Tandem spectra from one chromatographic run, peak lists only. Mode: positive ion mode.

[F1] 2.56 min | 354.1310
120.086 0.644, 149.095 0.475, 166.088 0.610, 169.108 0.881, 195.097 0.627, 223.080 0.441, 235.059 0.746, 246.169 0.915, 251.108 0.508, 252.950 0.508, 260.087 0.593, 280.185 0.458, 283.084 1.000, 294.102 0.593, 295.117 0.779, 295.151 0.644, 297.001 0.746, 320.190 0.475, 339.234 0.576, 349.200 0.712, 352.129 0.627, 352.173 0.576

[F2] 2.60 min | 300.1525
97.070 0.297, 102.095 0.304, 111.040 0.304, 112.034 0.358, 128.068 0.331, 145.105 0.399, 156.118 0.399, 169.048 0.304, 169.118 0.297, 193.141 0.662, 205.795 0.311, 218.137 0.466, 239.098 0.365, 239.118 0.297, 239.244 0.351, 240.089 0.297, 266.135 0.338, 284.145 1.000, 285.154 0.358, 291.684 0.318, 297.117 0.351, 298.110 0.297

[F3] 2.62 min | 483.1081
137.062 1.000, 138.064 0.345, 153.122 0.324, 194.081 0.359, 223.068 0.338, 242.138 0.331, 252.128 0.338, 267.154 0.500, 270.159 0.352, 279.176 0.338, 282.836 0.465, 295.161 0.338, 297.172 0.359, 315.123 0.866, 316.097 0.345, 318.164 0.338, 329.071 0.352, 390.164 0.416, 450.490 0.514, 451.166 0.423, 455.143 0.331, 473.226 0.395

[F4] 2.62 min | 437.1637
94.068 0.517, 115.043 0.736, 144.059 0.563, 165.089 0.586, 187.143 0.472, 221.031 0.552, 221.105 0.437, 263.081 0.437, 264.186 0.575, 277.168 0.460, 281.135 0.472, 297.161 1.000, 298.195 0.506, 300.934 0.540, 318.078 0.598, 324.224 0.495, 342.213 0.575, 416.708 0.563, 417.204 0.621, 419.212 0.495, 422.730 0.472, 435.275 0.529

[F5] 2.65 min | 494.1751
110.073 0.604, 123.049 0.453, 144.064 0.576, 190.002 0.509, 214.158 0.491, 225.085 0.481, 257.108 0.472, 264.083 0.528, 265.138 0.707, 298.198 0.670, 332.190 0.472, 345.069 0.509, 353.321 0.472, 396.051 0.491, 405.222 0.538, 446.196 0.585, 459.216 0.868, 476.255 0.642, 477.264 0.689, 487.758 0.604, 492.146 0.538, 492.244 1.000

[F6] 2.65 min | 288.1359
110.881 0.229, 111.082 0.206, 131.002 0.193, 135.115 0.225, 139.053 0.188, 151.116 0.225, 162.083 0.261, 163.108 0.220, 163.839 0.216, 177.136 0.243, 204.991 0.216, 219.185 0.188, 226.163 0.335, 242.070 0.202, 250.129 0.220, 252.154 0.193, 254.072 0.220, 265.154 0.252, 270.171 1.000, 271.176 0.725, 286.175 0.220, 286.288 0.330

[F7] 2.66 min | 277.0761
93.067 0.152, 103.058 0.174, 120.082 0.728, 121.087 0.339, 131.006 0.183, 136.063 0.156, 143.043 0.196, 148.066 0.188, 152.015 0.272, 159.069 0.192, 166.090 1.000, 166.928 0.152, 167.093 0.232, 195.139 0.183, 202.103 0.174, 223.140 0.241, 231.114 0.558, 233.089 0.263, 241.068 0.196, 241.111 0.196, 241.158 0.192, 259.135 0.245

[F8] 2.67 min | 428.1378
115.056 0.834, 115.888 0.621, 136.112 0.561, 143.069 0.606, 167.073 0.728, 184.076 1.000, 201.083 0.667, 213.088 0.576, 213.163 0.606, 228.042 0.667, 245.136 0.712, 298.828 0.849, 307.707 0.819, 310.019 0.667, 340.151 0.682, 343.075 0.561, 361.153 0.621, 388.683 0.561, 395.125 0.788, 395.287 0.773, 425.155 0.712, 426.226 0.621

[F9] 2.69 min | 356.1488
145.021 0.069, 151.074 0.067, 189.119 0.067, 209.126 0.072, 221.054 0.072, 242.733 0.087, 243.090 0.070, 249.097 0.082, 260.026 0.074, 261.109 0.086, 263.123 0.069, 271.108 0.084, 284.183 0.087, 296.085 0.089, 296.147 0.072, 310.167 0.091, 315.058 0.074, 327.007 0.065, 336.154 0.067, 336.201 0.082, 339.234 0.074, 354.187 1.000

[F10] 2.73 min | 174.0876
92.881 0.655, 99.089 0.488, 115.033 0.548, 115.056 0.488, 117.007 0.536, 128.987 0.417, 131.013 0.560, 135.987 0.298, 136.835 0.143, 146.123 0.524, 155.066 0.345, 156.104 0.524, 157.090 1.000, 158.092 0.381, 158.112 0.357, 161.038 0.572, 168.911 0.583

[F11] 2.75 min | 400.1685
78.075 0.786, 143.877 0.586, 149.119 0.586, 167.074 0.600, 198.086 0.614, 205.085 0.586, 211.013 0.586, 217.086 0.586, 219.082 0.643, 231.051 0.771, 249.119 0.643, 261.080 0.657, 266.082 1.000, 267.161 0.628, 271.177 0.657, 271.210 0.728, 353.026 0.700, 365.189 0.657, 365.230 0.643, 367.111 0.686, 396.035 0.628, 398.212 0.743

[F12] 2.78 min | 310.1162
105.074 0.677, 113.103 0.823, 138.941 0.710, 140.992 1.000, 161.084 0.742, 168.048 0.871, 188.070 0.726, 201.097 0.693, 205.070 0.710, 216.178 0.758, 224.977 0.919, 226.023 0.677, 230.178 0.807, 233.125 0.758, 235.079 0.710, 237.141 0.839, 260.155 0.823, 262.133 0.710, 264.869 0.742, 287.302 0.774, 293.171 0.758, 308.150 0.726

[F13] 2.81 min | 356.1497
94.987 0.149, 129.066 0.155, 158.994 0.127, 165.017 0.152, 167.108 0.139, 229.167 0.149, 259.988 0.133, 265.187 0.142, 272.112 0.158, 278.754 0.149, 279.223 0.139, 281.172 0.155, 298.137 0.133, 301.158 0.130, 302.112 0.180, 309.105 0.263, 314.708 0.139, 318.171 0.155, 320.108 0.133, 341.201 0.146, 354.189 1.000, 356.151 0.168

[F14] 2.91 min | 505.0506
110.073 0.712, 125.021 0.682, 157.065 0.667, 177.168 0.803, 178.168 0.682, 186.080 0.758, 212.092 0.773, 213.191 0.667, 248.099 0.894, 248.137 0.697, 266.098 0.682, 282.060 0.773, 293.127 0.909, 299.086 0.773, 307.132 0.697, 311.113 0.682, 348.166 0.849, 349.266 0.682, 378.665 0.758, 388.883 0.727, 490.024 0.697, 496.801 1.000

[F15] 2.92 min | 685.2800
114.066 0.135, 174.041 0.138, 202.777 0.135, 242.148 0.147, 253.245 0.147, 279.173 0.144, 327.158 0.162, 336.212 0.156, 352.168 0.198, 353.181 0.192, 353.710 0.162, 354.188 1.000, 355.192 0.251, 356.210 0.353, 365.238 0.150, 370.215 0.147, 386.129 0.186, 399.194 0.141, 402.138 0.153, 434.170 0.159, 604.266 0.171, 651.328 0.138

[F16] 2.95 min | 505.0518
126.906 0.891, 135.085 0.688, 156.079 0.813, 159.054 0.672, 165.125 0.844, 166.091 0.766, 181.062 0.751, 191.146 0.922, 210.152 0.860, 211.128 0.703, 249.116 1.000, 265.140 0.875, 284.157 0.782, 315.380 0.703, 371.100 0.688, 407.135 0.797, 431.194 0.688, 432.091 0.829, 441.487 0.688, 455.098 0.954, 459.123 0.688, 471.172 0.813

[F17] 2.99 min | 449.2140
92.971 0.570, 106.054 0.505, 123.115 0.452, 139.053 0.581, 151.119 0.591, 173.143 0.463, 223.015 0.505, 228.096 0.463, 252.201 0.581, 263.197 0.516, 270.123 0.538, 280.178 0.463, 308.223 0.710, 318.114 0.463, 326.233 1.000, 327.231 0.850, 332.156 0.656, 337.187 0.505, 395.248 0.581, 431.260 0.688, 432.278 0.559, 434.237 0.473

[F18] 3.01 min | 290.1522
110.979 0.231, 121.094 0.248, 133.106 0.256, 135.124 0.312, 139.077 0.218, 141.103 0.231, 144.109 0.273, 160.133 0.355, 170.111 0.214, 179.142 0.500, 180.150 0.265, 195.144 0.226, 197.156 0.389, 208.169 0.201, 210.178 0.235, 226.183 0.214, 230.157 0.205, 235.156 0.239, 254.178 1.000, 255.182 0.205, 258.088 0.209, 272.183 0.568

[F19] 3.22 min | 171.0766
97.106 0.424, 110.981 1.000, 111.081 0.415, 122.973 0.229, 125.098 0.585, 126.107 0.381, 129.075 0.381, 144.111 0.356, 155.105 0.347

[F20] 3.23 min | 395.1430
124.043 0.869, 149.022 0.885, 150.034 0.935, 151.035 0.869, 165.053 0.967, 186.882 0.935, 199.090 0.853, 209.077 0.738, 212.101 0.738, 221.078 0.836, 237.230 0.770, 289.144 0.738, 297.093 0.836, 319.119 0.820, 334.190 0.902, 337.077 0.918, 337.158 0.885, 377.125 0.754, 380.195 0.754, 393.186 1.000, 393.258 0.918, 393.311 0.853

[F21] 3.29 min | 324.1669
105.068 0.775, 107.085 0.775, 135.115 0.919, 141.171 0.758, 160.075 0.726, 175.097 0.710, 189.174 0.775, 203.143 0.839, 211.067 0.807, 216.055 0.887, 222.213 0.839, 249.191 0.694, 251.202 1.000, 253.872 0.775, 254.193 0.823, 267.060 0.742, 274.745 0.775, 278.213 0.823, 281.115 0.839, 297.114 0.710, 316.696 0.791, 322.656 0.758

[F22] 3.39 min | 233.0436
97.066 0.614, 105.072 0.471, 107.097 0.629, 141.003 0.586, 168.074 0.614, 178.809 0.686, 179.181 0.457, 192.988 0.700, 197.129 0.914, 201.111 1.000, 205.255 0.586, 231.084 0.643, 231.095 0.543, 231.102 0.486

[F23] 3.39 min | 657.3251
93.075 0.057, 109.030 0.067, 181.050 0.066, 283.114 0.065, 299.213 0.073, 318.228 0.095, 337.169 0.106, 337.205 0.090, 338.194 0.739, 339.202 0.190, 340.210 1.000, 341.215 0.206, 362.255 0.061, 384.238 0.065, 401.214 0.055, 450.165 0.064, 453.198 0.060, 469.764 0.060, 580.837 0.064, 615.198 0.059, 655.340 0.106, 655.348 0.088

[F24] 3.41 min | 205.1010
115.963 0.525, 143.954 0.770, 154.984 0.508, 171.112 0.377, 178.124 0.590, 179.125 0.869, 185.153 0.459, 188.135 0.689, 188.154 0.557, 189.171 1.000, 201.094 0.803

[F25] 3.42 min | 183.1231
107.093 0.283, 110.992 0.251, 115.970 0.365, 122.112 0.384, 123.053 0.126, 127.003 0.031, 139.018 0.251, 140.992 0.264, 141.965 0.277, 142.045 0.314, 145.016 0.271, 156.139 1.000, 157.137 0.277, 165.163 0.283, 167.046 0.164, 177.979 0.251, 181.046 0.189, 181.078 0.277

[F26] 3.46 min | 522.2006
133.108 0.271, 186.971 0.271, 197.039 0.265, 226.142 0.260, 229.149 0.260, 237.169 0.260, 273.108 0.254, 325.199 0.265, 326.234 0.293, 347.654 0.304, 376.220 0.309, 385.230 0.276, 402.106 0.282, 419.149 0.271, 430.144 0.304, 480.493 0.287, 487.279 0.315, 494.276 0.304, 499.200 0.271, 504.269 1.000, 505.272 0.696, 506.299 0.271

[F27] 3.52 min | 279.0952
112.038 0.616, 131.011 0.453, 134.882 0.523, 141.072 0.477, 151.060 0.582, 158.941 0.558, 165.046 0.488, 187.108 0.535, 189.166 0.512, 192.112 0.546, 194.078 0.546, 203.143 0.477, 208.169 0.523, 211.073 1.000, 212.069 0.593, 219.212 0.523, 233.174 0.698, 237.025 0.488, 237.093 0.512, 245.224 0.512, 263.162 0.512, 277.205 0.523

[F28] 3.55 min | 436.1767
109.040 0.727, 121.070 0.666, 138.067 0.757, 145.098 0.651, 153.080 0.682, 176.123 1.000, 202.109 0.773, 218.055 0.727, 223.038 0.666, 223.098 0.803, 245.086 0.788, 266.150 0.712, 295.151 0.742, 303.085 0.712, 326.220 0.833, 347.150 0.636, 362.239 0.651, 379.276 0.742, 380.700 0.909, 404.168 0.636, 408.139 0.773, 416.736 1.000

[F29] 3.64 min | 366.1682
75.035 0.550, 99.045 0.516, 105.970 0.539, 123.086 0.484, 134.120 0.527, 144.018 0.473, 162.070 0.473, 200.015 0.440, 209.100 0.461, 249.107 0.604, 255.139 0.550, 263.168 0.516, 265.141 0.484, 266.176 0.527, 282.144 0.484, 289.137 0.461, 314.207 0.670, 341.257 0.451, 345.661 0.506, 348.210 0.780, 359.159 0.495, 364.212 1.000

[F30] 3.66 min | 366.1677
141.093 0.402, 151.124 0.438, 184.068 0.411, 215.135 0.411, 221.079 0.527, 223.208 0.402, 228.084 0.420, 241.155 0.402, 245.136 0.393, 253.206 0.741, 260.865 0.509, 271.128 0.446, 289.188 0.393, 300.127 0.464, 327.225 0.411, 328.242 0.571, 330.175 0.438, 335.793 0.420, 347.098 0.518, 348.221 0.554, 352.271 0.491, 364.216 1.000

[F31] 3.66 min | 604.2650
111.042 0.619, 177.121 0.619, 196.107 0.667, 206.095 0.524, 231.036 0.536, 235.104 1.000, 243.145 0.785, 251.055 0.572, 265.161 0.559, 325.196 0.619, 339.127 0.559, 353.269 0.572, 354.726 0.655, 438.736 0.583, 559.190 0.559, 582.360 0.643, 587.302 0.655, 596.259 0.619, 601.323 0.822, 601.375 0.572, 601.868 0.536, 602.357 0.643

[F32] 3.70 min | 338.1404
83.996 0.971, 98.045 0.695, 107.048 0.623, 121.105 0.638, 133.039 0.797, 134.856 0.768, 164.992 0.768, 179.102 0.652, 224.095 0.652, 224.131 0.652, 231.106 0.681, 238.145 0.710, 249.050 0.667, 251.244 0.623, 263.123 0.695, 263.168 0.667, 271.082 0.623, 275.121 0.667, 288.140 0.695, 301.234 0.826, 321.185 0.623, 336.181 1.000

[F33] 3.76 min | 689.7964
124.095 0.269, 160.902 0.264, 176.118 0.259, 188.160 0.269, 191.037 0.249, 233.190 0.275, 254.164 0.275, 257.060 0.275, 308.225 0.497, 326.237 1.000, 327.243 0.477, 347.187 0.238, 365.177 0.254, 366.235 0.254, 367.233 0.306, 370.219 0.269, 380.456 0.280, 382.216 0.238, 383.151 0.233, 410.128 0.238, 659.380 0.316, 685.882 0.254

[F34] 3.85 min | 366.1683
86.923 0.090, 165.092 0.079, 175.115 0.074, 176.067 0.084, 195.102 0.076, 228.129 0.084, 235.153 0.090, 237.141 0.086, 251.133 0.079, 262.184 0.083, 263.123 0.179, 280.158 0.083, 289.814 0.098, 308.112 0.074, 325.099 0.076, 330.202 0.105, 332.214 0.081, 346.201 0.074, 347.238 0.076, 348.210 0.195, 350.230 0.081, 364.210 1.000

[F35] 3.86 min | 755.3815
153.056 0.092, 168.071 0.081, 188.105 0.094, 198.091 0.099, 232.081 0.091, 233.091 0.083, 250.059 0.088, 276.177 0.092, 335.304 0.099, 339.171 0.083, 364.206 0.391, 366.222 0.100, 367.218 0.110, 388.204 0.100, 410.252 0.131, 412.194 0.085, 412.266 1.000, 413.271 0.293, 414.282 0.138, 570.347 0.089, 594.860 0.083, 673.182 0.083

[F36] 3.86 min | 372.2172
104.990 0.343, 125.061 0.287, 133.078 0.264, 139.114 0.281, 147.012 0.275, 214.106 0.494, 240.164 0.287, 252.210 0.309, 253.102 0.264, 259.206 0.494, 260.151 0.708, 268.194 0.264, 277.216 0.444, 279.240 0.573, 309.256 0.259, 311.240 0.303, 348.671 0.281, 352.240 0.641, 352.271 0.264, 354.266 1.000, 355.258 0.320, 370.280 0.275

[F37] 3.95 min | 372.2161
97.068 0.257, 135.048 0.236, 150.139 0.219, 184.109 0.219, 221.036 0.219, 238.141 0.240, 256.173 0.236, 261.225 0.236, 279.235 0.675, 280.005 0.215, 283.104 0.219, 300.143 0.240, 309.802 0.253, 327.210 0.257, 336.198 0.224, 336.258 0.430, 339.226 0.215, 341.131 0.215, 344.255 0.270, 354.148 0.236, 354.265 1.000, 355.271 0.215

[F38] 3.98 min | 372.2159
170.082 0.479, 203.069 0.500, 212.084 0.489, 230.078 0.489, 244.094 0.489, 246.144 0.521, 262.229 0.532, 270.074 0.713, 278.768 0.542, 287.191 0.649, 289.262 0.691, 294.290 0.500, 295.213 0.564, 313.217 0.489, 325.164 0.542, 336.251 1.000, 339.138 0.553, 340.121 0.532, 352.241 0.553, 355.213 0.521, 358.669 0.521, 369.151 0.596

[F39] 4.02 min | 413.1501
107.066 0.465, 161.061 0.414, 170.028 0.485, 185.139 0.878, 209.149 0.495, 225.067 0.515, 247.172 0.434, 280.128 0.404, 285.077 0.404, 308.812 0.444, 324.252 0.414, 337.659 0.444, 345.734 0.495, 351.196 0.485, 360.253 0.434, 375.433 0.414, 378.269 0.434, 379.276 0.444, 396.271 0.808, 411.196 1.000, 411.255 0.515, 411.330 0.475

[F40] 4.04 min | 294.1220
91.902 0.965, 102.097 1.000, 121.043 0.840, 123.086 0.750, 125.132 0.768, 127.079 0.875, 140.107 0.965, 146.111 0.679, 160.137 0.965, 162.101 0.858, 199.152 0.875, 215.144 0.732, 219.173 0.768, 229.155 0.929, 249.113 0.786, 257.155 0.697, 275.164 0.732, 275.210 0.768, 277.098 0.875, 279.093 0.750, 292.116 0.822, 292.235 0.715

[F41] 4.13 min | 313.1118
107.050 0.612, 121.103 0.612, 126.047 0.686, 126.101 0.507, 135.083 0.686, 149.139 0.702, 158.104 0.656, 172.089 0.791, 177.162 0.641, 182.102 0.702, 191.115 0.641, 193.087 0.761, 207.102 0.462, 211.166 0.582, 243.106 0.552, 254.209 1.000, 263.068 0.507, 267.177 0.448, 291.164 0.806, 293.175 0.626, 298.206 0.522, 301.103 0.462

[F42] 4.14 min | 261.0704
88.096 0.527, 115.041 0.710, 120.082 0.564, 122.852 0.837, 123.013 0.655, 125.101 0.855, 145.074 0.982, 148.869 0.910, 153.114 0.891, 179.003 0.491, 180.048 0.819, 180.096 0.837, 181.124 0.236, 189.182 0.655, 190.114 0.618, 207.770 0.946, 214.013 1.000, 223.047 0.891, 227.084 0.710, 235.108 0.273, 245.155 0.819

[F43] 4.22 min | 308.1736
101.922 0.250, 118.985 0.340, 121.107 0.380, 147.143 0.600, 165.988 0.500, 179.069 0.330, 181.955 0.400, 210.167 0.410, 214.153 0.400, 215.179 0.350, 221.084 0.280, 233.187 1.000, 234.001 0.260, 245.065 0.420, 245.183 0.400, 249.176 0.340, 273.266 0.430, 275.196 0.390, 280.335 0.350, 289.174 0.270, 291.202 0.790, 306.160 0.330

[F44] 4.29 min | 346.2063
93.083 0.201, 99.079 0.191, 163.149 0.194, 171.109 0.159, 176.083 0.159, 217.204 0.304, 225.232 0.165, 230.136 0.178, 233.194 0.359, 235.216 0.191, 236.208 0.233, 242.102 0.168, 243.137 0.188, 251.202 0.184, 253.215 0.405, 272.234 0.162, 286.214 0.175, 310.239 1.000, 311.188 0.188, 311.245 0.314, 326.228 0.210, 328.249 0.210

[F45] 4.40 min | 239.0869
95.055 0.898, 123.951 0.814, 128.062 0.763, 131.002 0.695, 131.901 0.763, 144.937 0.763, 151.023 0.661, 155.014 0.644, 156.948 0.560, 157.053 0.729, 168.085 0.780, 187.160 0.729, 211.120 0.661, 219.147 0.543, 220.085 0.560, 221.152 0.644, 222.003 0.390, 225.041 0.695, 233.931 1.000

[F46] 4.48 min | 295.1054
85.044 0.621, 113.128 0.636, 118.116 0.621, 123.042 0.666, 124.049 0.727, 142.119 0.576, 160.142 0.621, 161.132 0.621, 166.096 0.743, 210.123 0.606, 214.068 0.651, 233.104 0.561, 235.143 0.621, 247.179 0.743, 249.154 0.621, 250.044 0.606, 251.134 0.666, 259.061 0.591, 272.099 0.636, 277.178 0.666, 277.225 0.651, 293.239 1.000

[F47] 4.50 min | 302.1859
88.004 0.153, 90.009 0.166, 107.091 0.216, 109.103 0.136, 121.100 0.156, 135.115 0.193, 153.092 0.146, 157.063 0.163, 181.070 0.140, 185.028 0.173, 191.176 0.223, 191.197 0.156, 192.176 0.136, 209.191 0.256, 210.194 0.150, 224.125 0.179, 225.115 0.179, 264.206 0.150, 266.222 0.143, 284.224 1.000, 284.264 0.136, 285.229 0.169

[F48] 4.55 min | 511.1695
133.090 0.681, 167.077 0.797, 168.108 0.739, 188.106 0.913, 193.164 0.942, 221.117 0.812, 225.121 0.739, 254.150 0.928, 261.122 0.971, 282.138 0.696, 308.372 0.768, 311.093 0.696, 314.663 0.812, 328.229 0.696, 329.214 0.696, 351.178 0.841, 363.214 0.797, 376.804 1.000, 497.148 0.768, 508.306 0.841, 509.287 0.986, 509.297 0.913

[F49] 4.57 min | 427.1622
94.956 0.376, 150.105 0.410, 187.154 0.362, 210.126 0.376, 217.160 0.376, 235.126 0.295, 243.100 0.295, 243.165 0.302, 249.119 0.316, 277.294 0.336, 290.248 0.309, 293.087 0.302, 294.181 0.436, 333.194 0.376, 366.659 0.342, 380.674 0.309, 410.302 0.322, 410.745 0.349, 424.234 0.295, 425.217 1.000, 425.257 0.336, 425.305 0.295

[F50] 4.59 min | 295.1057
97.066 0.485, 127.075 0.444, 135.120 0.515, 153.093 0.313, 160.095 0.657, 160.141 0.545, 161.134 0.495, 179.155 0.465, 197.907 0.212, 204.106 0.505, 217.115 0.242, 223.146 0.263, 233.150 0.313, 240.148 0.475, 270.110 0.293, 270.136 0.374, 277.218 0.424, 278.223 0.343, 289.087 0.323, 293.134 0.424, 293.182 0.354, 293.244 1.000

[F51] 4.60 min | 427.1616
119.090 0.650, 123.082 0.546, 125.053 0.480, 135.042 0.493, 138.074 0.520, 195.136 0.533, 227.128 0.571, 243.118 0.507, 261.827 0.637, 263.114 0.507, 277.130 0.870, 309.911 0.546, 324.221 0.571, 351.223 0.624, 353.221 0.507, 381.116 0.533, 382.194 0.584, 385.129 0.507, 410.298 0.584, 412.167 0.584, 424.201 0.559, 425.227 1.000

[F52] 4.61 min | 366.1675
125.153 0.059, 136.079 0.063, 165.133 0.078, 171.120 0.060, 183.146 0.054, 189.158 0.059, 191.043 0.072, 209.049 0.056, 216.129 0.062, 219.076 0.075, 232.293 0.056, 264.160 0.056, 270.882 0.081, 280.151 0.056, 290.954 0.059, 309.939 0.066, 311.104 0.057, 323.268 0.056, 345.243 0.057, 347.228 0.062, 363.127 0.062, 364.208 1.000

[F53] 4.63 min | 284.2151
107.054 0.394, 108.140 0.346, 110.101 0.370, 125.066 0.331, 135.120 0.662, 163.150 0.488, 171.099 0.331, 181.067 0.331, 193.998 0.378, 215.086 0.362, 243.128 0.386, 243.230 0.378, 244.996 0.488, 248.096 0.370, 249.183 0.417, 257.252 0.378, 263.010 0.354, 264.154 0.378, 266.248 1.000, 275.062 0.433, 275.144 0.520, 282.161 0.622

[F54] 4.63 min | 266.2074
140.008 0.612, 141.837 0.530, 149.088 1.000, 157.105 0.816, 179.040 1.000, 180.083 0.898, 217.069 0.857, 220.945 0.898, 222.109 0.939, 232.145 0.837, 236.229 0.612, 249.968 0.918, 251.169 0.979, 263.824 0.898, 264.219 1.000

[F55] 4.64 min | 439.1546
115.054 0.557, 130.054 0.466, 149.063 0.489, 177.088 0.489, 214.036 0.591, 218.059 1.000, 230.976 0.523, 251.206 0.466, 279.084 0.591, 279.124 0.489, 293.032 0.511, 293.690 0.614, 301.224 0.489, 321.121 0.500, 329.098 0.705, 355.022 0.568, 393.264 0.477, 421.349 0.511, 429.720 0.511, 436.283 0.863, 437.191 0.500, 437.260 0.784

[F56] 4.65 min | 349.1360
90.121 0.695, 99.065 0.695, 145.090 0.898, 166.974 0.695, 182.103 0.695, 212.133 0.678, 219.209 0.813, 221.994 0.763, 227.222 0.763, 257.181 0.763, 261.219 0.729, 261.901 0.695, 265.142 0.932, 271.154 0.695, 277.699 0.763, 284.130 0.915, 287.161 0.712, 302.144 0.712, 303.124 0.763, 305.147 0.932, 308.256 0.779, 329.194 1.000

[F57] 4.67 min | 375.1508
153.031 0.693, 168.146 0.577, 202.112 0.603, 223.170 0.513, 237.163 0.744, 239.147 0.538, 255.181 0.487, 261.228 0.654, 263.191 0.538, 272.126 0.705, 281.086 0.757, 287.009 0.628, 319.187 0.500, 323.111 0.564, 330.154 0.513, 335.188 0.538, 338.261 0.513, 354.271 1.000, 354.674 0.500, 355.266 0.974, 357.193 0.577, 372.273 0.911

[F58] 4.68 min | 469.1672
105.076 0.825, 159.102 0.754, 161.094 0.772, 165.084 1.000, 178.083 0.895, 204.097 0.719, 215.056 0.737, 233.092 0.754, 289.107 0.877, 295.227 1.000, 296.199 0.807, 313.009 0.895, 341.227 0.772, 348.995 0.737, 355.184 0.807, 363.157 0.842, 381.167 0.983, 408.216 0.807, 419.288 0.807, 427.100 0.772, 451.298 0.754, 451.361 0.807

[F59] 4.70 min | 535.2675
119.090 0.243, 173.135 0.282, 183.117 0.260, 184.075 0.348, 185.085 0.315, 190.128 0.243, 293.213 0.260, 325.193 0.321, 327.206 0.243, 391.218 0.282, 394.232 0.276, 413.088 0.276, 419.227 0.265, 445.516 0.326, 445.953 0.265, 457.288 0.249, 512.017 0.365, 515.296 0.260, 518.274 0.243, 528.322 0.276, 533.267 0.293, 533.315 1.000

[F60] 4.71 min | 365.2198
119.089 0.563, 136.121 0.483, 145.019 0.529, 161.132 0.448, 176.009 0.517, 180.214 0.506, 196.024 0.506, 233.159 0.460, 240.236 0.494, 246.138 0.575, 262.223 1.000, 263.216 0.494, 265.119 0.506, 271.217 0.621, 275.726 0.540, 288.109 0.483, 333.143 0.448, 348.259 0.483, 349.263 0.552, 357.246 0.598, 363.138 0.448, 363.252 0.483

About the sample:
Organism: Homo sapiens
Instrument: maXis
Material: skin swab
Method: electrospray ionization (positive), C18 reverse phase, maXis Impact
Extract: ethanol-water (1:1)
Clinical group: healthy
Data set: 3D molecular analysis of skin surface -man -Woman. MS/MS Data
